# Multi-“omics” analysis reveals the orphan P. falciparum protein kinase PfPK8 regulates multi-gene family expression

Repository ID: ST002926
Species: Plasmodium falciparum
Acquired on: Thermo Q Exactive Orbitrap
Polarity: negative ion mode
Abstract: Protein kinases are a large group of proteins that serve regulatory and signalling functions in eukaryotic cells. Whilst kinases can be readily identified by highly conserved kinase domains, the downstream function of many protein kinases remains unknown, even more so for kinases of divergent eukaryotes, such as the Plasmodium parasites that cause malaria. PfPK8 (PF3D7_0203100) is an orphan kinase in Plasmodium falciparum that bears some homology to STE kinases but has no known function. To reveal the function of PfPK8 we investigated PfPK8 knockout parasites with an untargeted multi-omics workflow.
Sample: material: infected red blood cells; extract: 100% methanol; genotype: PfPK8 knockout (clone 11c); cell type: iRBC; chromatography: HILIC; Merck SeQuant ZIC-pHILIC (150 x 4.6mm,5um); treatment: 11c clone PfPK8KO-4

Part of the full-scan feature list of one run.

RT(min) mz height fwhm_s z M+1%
27.89 216.981 1.6e5 12 1 8
27.89 356.171 9.0e4 8 1 22
27.89 220.146 6.9e4 12 - -
27.89 207.139 6.4e4 14 1 9
27.89 94.993 6.2e4 11 - -
27.91 107.987 1.3e5 20 - -
27.91 162.940 5.4e4 9 - -
27.91 171.984 5.2e4 20 - -
27.92 112.993 2.0e5 11 - -
27.92 215.165 5.8e4 12 - -
27.94 137.024 8.4e4 26 - -
27.96 181.072 1.7e5 17 1 7
27.96 91.022 9.7e4 17 - -
27.96 151.040 8.1e4 16 - -
27.98 96.977 5.1e4 7 - -
28.00 113.035 5.0e4 18 - -
28.00 168.050 4.7e4 15 - -
28.03 96.969 2.8e5 35 - -
28.03 115.040 1.1e5 112 - -
28.03 95.980 7.7e4 12 - -
28.03 149.082 6.0e4 17 - -
28.07 133.087 4.8e4 9 - -
28.08 157.087 5.8e4 78 - -
28.08 91.040 5.6e4 68 - -
28.10 143.071 7.0e4 30 - -
28.10 116.929 5.4e4 3 - -
28.11 185.105 6.9e4 7 - -
28.11 135.045 5.4e4 71 - -
28.13 112.998 1.4e5 7 - -
28.13 127.040 9.3e4 54 - -
28.13 143.035 5.6e4 18 - -
28.15 255.197 1.7e5 6 - -
28.15 371.218 8.1e4 17 - -
28.15 165.041 5.7e4 8 - -
28.15 170.119 5.5e4 8 - -
28.15 113.000 4.9e4 10 - -
28.16 283.240 4.0e5 21 - -
28.16 255.269 1.8e5 10 - -
28.16 227.232 1.7e5 10 - -
28.16 241.192 1.4e5 17 - -
28.16 114.990 1.1e5 13 - -
28.16 451.412 7.8e4 7 - -
28.16 549.304 6.6e4 10 - -
28.18 495.323 3.4e5 13 1 33
28.18 391.297 2.7e5 16 1 35
28.18 152.018 1.1e5 19 - -
28.18 101.024 9.3e4 116 - -
28.18 246.150 8.4e4 9 - -
28.18 212.835 7.7e4 5 3 61
28.18 155.071 7.2e4 6 - -
28.18 524.859 6.8e4 8 - -
28.18 778.457 6.6e4 3 - -
28.19 227.177 4.1e5 10 1 11
28.19 112.977 3.8e5 18 - -
28.19 89.024 3.6e5 23 - -
28.19 255.204 3.0e5 13 - -
28.19 221.155 3.0e5 19 - -
28.19 235.121 2.9e5 23 - -
28.19 535.311 1.1e5 7 - -
28.19 717.482 9.7e4 5 - -
28.19 144.086 8.2e4 11 - -
28.19 131.091 7.4e4 130 - -
28.19 401.256 7.0e4 8 - -
28.19 513.249 6.1e4 10 - -
28.21 121.029 2.3e5 36 - -
28.21 207.150 1.6e5 13 - -
28.21 225.137 1.1e5 16 - -
28.21 288.156 1.0e5 27 - -
28.21 219.175 8.3e4 8 - -
28.21 309.219 8.0e4 7 - -
28.21 126.056 4.8e4 30 - -
28.22 112.973 1.1e5 8 - -
28.22 193.051 6.9e4 30 - -
28.22 274.180 5.2e4 6 - -
28.24 271.166 1.5e5 29 - -
28.24 474.314 1.3e5 16 - -
28.24 286.177 9.1e4 12 - -
28.25 224.166 3.2e5 32 - -
28.25 292.192 1.3e5 15 - -
28.25 257.150 1.0e5 7 - -
28.25 267.233 8.6e4 7 - -
28.27 321.218 1.5e5 16 - -
28.27 327.180 1.2e5 7 - -
28.27 256.167 1.2e5 25 - -
28.27 159.066 1.2e5 22 - -
28.29 112.996 2.5e5 7 - -
28.29 215.012 6.2e4 9 - -
28.29 110.008 5.3e4 17 - -
28.30 243.196 1.6e5 40 - -
28.30 155.083 1.5e5 17 - -
28.32 211.145 2.7e5 26 - -
28.32 863.565 1.8e5 10 - -
28.32 481.332 1.5e5 23 - -
28.32 462.246 1.5e5 26 - -
28.32 235.170 1.2e5 11 - -
28.32 471.320 6.9e4 10 - -
28.32 327.229 6.8e4 8 - -
28.33 112.993 3.8e5 9 - -
28.33 716.523 2.4e5 10 - -
28.33 225.184 1.9e5 9 - -
28.33 248.973 1.8e5 10 - -
28.33 228.228 1.5e5 6 - -
28.33 775.472 7.7e4 11 - -
28.33 340.224 6.2e4 11 - -
28.35 255.197 4.5e5 5 - -
28.35 112.975 2.8e5 10 - -
28.35 195.150 1.9e5 20 - -
28.36 185.155 2.2e5 18 - -
28.36 762.482 1.9e5 8 - -
28.38 497.335 2.4e5 20 - -
28.38 490.306 1.9e5 8 - -
28.38 297.219 1.7e5 9 - -
28.38 206.155 1.5e5 12 - -
28.38 381.203 6.9e4 18 - -
28.40 512.345 2.3e5 13 - -
28.40 368.227 2.2e5 16 - -
28.40 723.503 2.1e5 8 - -
28.40 529.325 1.7e5 8 - -
28.40 145.123 1.6e5 16 - -
28.40 185.129 1.6e5 7 - -
28.40 778.521 1.5e5 8 - -
28.40 245.150 1.5e5 29 - -
28.40 223.145 1.0e5 21 - -
28.40 154.087 9.0e4 22 - -
28.40 383.230 7.3e4 21 - -
28.41 744.555 3.5e5 10 - -
28.41 282.252 3.4e5 25 - -
28.41 301.238 3.3e5 29 - -
28.41 461.250 9.7e4 29 - -
28.41 119.050 6.9e4 13 - -
28.41 287.223 5.2e4 7 - -
28.43 227.140 4.6e5 37 - -
28.43 250.145 2.2e5 8 - -
28.43 738.513 1.8e5 10 - -
28.43 144.067 1.7e5 15 - -
28.43 125.072 1.7e5 15 - -
28.43 749.489 1.7e5 7 - -
28.43 257.151 1.5e5 15 - -
28.43 524.358 1.4e5 11 - -
28.43 453.305 1.1e5 32 - -
28.43 114.932 9.3e4 12 - -
28.43 112.833 6.3e4 33 - -
28.44 230.155 2.5e5 15 - -
28.44 255.277 2.4e5 17 - -
28.44 299.234 2.4e5 9 - -
28.44 483.318 1.8e5 9 - -
28.44 694.496 1.5e5 20 - -
28.44 596.421 1.5e5 19 - -
28.44 340.204 1.4e5 19 - -
28.44 213.150 9.3e4 22 - -
28.44 1003.687 7.8e4 15 - -
28.46 680.506 3.3e5 30 - -
28.46 91.022 3.2e5 39 - -
28.47 111.020 3.7e5 265 - -
28.47 169.098 2.0e5 16 - -
28.47 266.151 1.8e5 14 - -
28.47 755.493 1.5e5 25 - -
28.47 340.224 1.4e5 15 - -
28.49 482.831 1.6e5 15 - -
28.50 777.521 4.2e5 15 - -
28.50 763.504 3.5e5 23 1 60
28.50 214.833 3.2e5 16 - -
28.50 468.327 2.5e5 22 - -
28.50 270.182 2.3e5 29 - -
28.50 966.669 2.3e5 22 - -
28.50 465.308 2.0e5 13 - -
28.50 264.160 1.7e5 14 - -
28.50 295.228 1.5e5 9 - -
28.50 315.254 9.6e4 8 - -
28.50 216.830 9.0e4 19 - -
28.50 193.050 6.9e4 9 - -
28.52 255.196 4.4e5 6 - -
28.52 451.395 3.4e5 8 - -
28.52 248.080 3.3e5 10 - -
28.52 112.994 3.3e5 19 - -
28.52 137.941 3.2e5 24 - -
28.52 89.024 2.7e5 77 - -
28.52 225.185 2.4e5 4 - -
28.52 142.124 2.3e5 16 - -
28.52 241.181 1.7e5 16 - -
28.52 454.337 1.6e5 22 - -
28.52 312.229 8.6e4 15 - -
28.52 327.180 7.8e4 13 - -
28.54 269.212 4.7e5 20 - -
28.54 213.012 3.9e5 11 - -
28.54 903.664 3.6e5 14 1 61
28.54 277.217 3.2e5 19 - -
28.54 229.171 1.8e5 15 - -
28.54 267.233 9.4e4 15 - -
28.54 529.324 8.7e4 13 - -
28.54 215.012 8.3e4 7 - -
28.55 273.207 4.6e5 18 - -
28.55 965.665 4.5e5 24 - -
28.55 713.474 4.3e5 39 - -
28.55 229.156 3.9e5 34 - -
28.55 482.331 3.6e5 22 - -
28.55 203.869 3.5e5 24 - -
28.55 299.259 3.5e5 15 - -
28.55 595.419 3.4e5 26 - -
28.55 717.482 3.1e5 16 1 51
